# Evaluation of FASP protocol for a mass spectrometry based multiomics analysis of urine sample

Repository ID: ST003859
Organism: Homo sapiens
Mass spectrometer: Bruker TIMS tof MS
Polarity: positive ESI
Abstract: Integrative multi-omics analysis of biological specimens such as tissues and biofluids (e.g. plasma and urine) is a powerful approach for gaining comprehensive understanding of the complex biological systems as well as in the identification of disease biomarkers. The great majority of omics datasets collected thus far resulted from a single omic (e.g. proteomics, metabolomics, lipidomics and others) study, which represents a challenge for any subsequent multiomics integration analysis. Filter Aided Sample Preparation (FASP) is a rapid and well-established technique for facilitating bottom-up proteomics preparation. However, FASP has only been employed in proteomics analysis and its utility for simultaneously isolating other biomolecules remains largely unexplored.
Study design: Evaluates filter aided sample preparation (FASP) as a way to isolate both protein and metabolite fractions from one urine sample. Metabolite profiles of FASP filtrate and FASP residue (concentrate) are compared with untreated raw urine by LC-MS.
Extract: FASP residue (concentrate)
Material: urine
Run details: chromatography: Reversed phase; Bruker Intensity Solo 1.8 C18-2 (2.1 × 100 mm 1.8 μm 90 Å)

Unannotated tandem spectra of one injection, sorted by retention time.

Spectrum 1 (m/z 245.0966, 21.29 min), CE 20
55.9340 / 100
158.0544 / 85
40.9693 / 65
72.9361 / 50
217.0838 / 37
113.9617 / 26
76.9302 / 15
143.8251 / 15
172.0260 / 15
216.9043 / 15
225.9408 / 15

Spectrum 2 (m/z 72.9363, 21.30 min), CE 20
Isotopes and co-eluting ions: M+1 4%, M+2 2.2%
55.9337 / 100
72.9378 / 16
56.9349 / 10

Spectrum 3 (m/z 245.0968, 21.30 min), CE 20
114.9570 / 100
44.0255 / 82
57.0691 / 78
136.9244 / 74
43.0535 / 66
72.9384 / 58
56.9419 / 45
187.8585 / 45
41.0392 / 26

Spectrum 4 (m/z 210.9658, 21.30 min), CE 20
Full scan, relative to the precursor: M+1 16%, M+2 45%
67.0541 / 100
69.0703 / 77
73.0074 / 73
150.9375 / 56

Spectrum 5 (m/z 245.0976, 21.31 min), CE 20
55.0540 / 100
113.9631 / 91
245.0953 / 66
223.9279 / 57
55.9333 / 49
228.8889 / 46
216.8806 / 43
56.9418 / 15
136.0907 / 13

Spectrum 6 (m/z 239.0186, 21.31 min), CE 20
45.0328 / 100
197.9642 / 20
70.9561 / 19
170.1577 / 19
136.5187 / 18
217.8539 / 17
186.8622 / 15
154.4845 / 4

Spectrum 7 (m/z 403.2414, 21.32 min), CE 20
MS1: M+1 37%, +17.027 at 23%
403.2418 / 100
41.0381 / 54
218.8671 / 44
215.8430 / 32
266.8661 / 28
266.8863 / 21
267.8741 / 16
237.1133 / 7
300.8676 / 7
302.2650 / 7

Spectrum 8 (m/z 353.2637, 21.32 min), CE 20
45.0337 / 100
89.0601 / 68
291.9247 / 54
264.8997 / 53
227.1279 / 46
234.8419 / 44
252.9039 / 43
233.9413 / 42
292.8997 / 42
303.8543 / 42
163.8472 / 39
267.9038 / 36
175.1466 / 34
299.8484 / 32

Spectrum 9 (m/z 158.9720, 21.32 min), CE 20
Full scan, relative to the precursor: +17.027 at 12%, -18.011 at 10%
56.9420 / 100
55.9342 / 29
56.5464 / 4
154.6740 / 4

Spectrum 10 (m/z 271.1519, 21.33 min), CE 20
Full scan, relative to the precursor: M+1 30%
123.8904 / 100
168.9497 / 96
195.9352 / 95
180.9236 / 87
45.0375 / 80
170.9427 / 75
143.0836 / 71
189.9534 / 71
212.8635 / 71
107.9281 / 67
152.9067 / 67
173.9938 / 64
199.1378 / 64
90.9011 / 62

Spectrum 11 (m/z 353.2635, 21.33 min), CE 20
45.0335 / 100
216.8872 / 42
56.9415 / 38
71.0832 / 38
137.9563 / 35
160.9124 / 29
114.9571 / 26
217.8545 / 25
166.0901 / 24
168.9274 / 24
184.0769 / 20
143.0460 / 19
265.9546 / 18
267.9044 / 16

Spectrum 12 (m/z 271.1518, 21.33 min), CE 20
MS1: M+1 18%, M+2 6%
61.0384 / 100
43.0545 / 74
57.0698 / 69
183.0463 / 69
187.9312 / 60
45.0321 / 59
150.9395 / 56
72.9372 / 44
262.0755 / 12
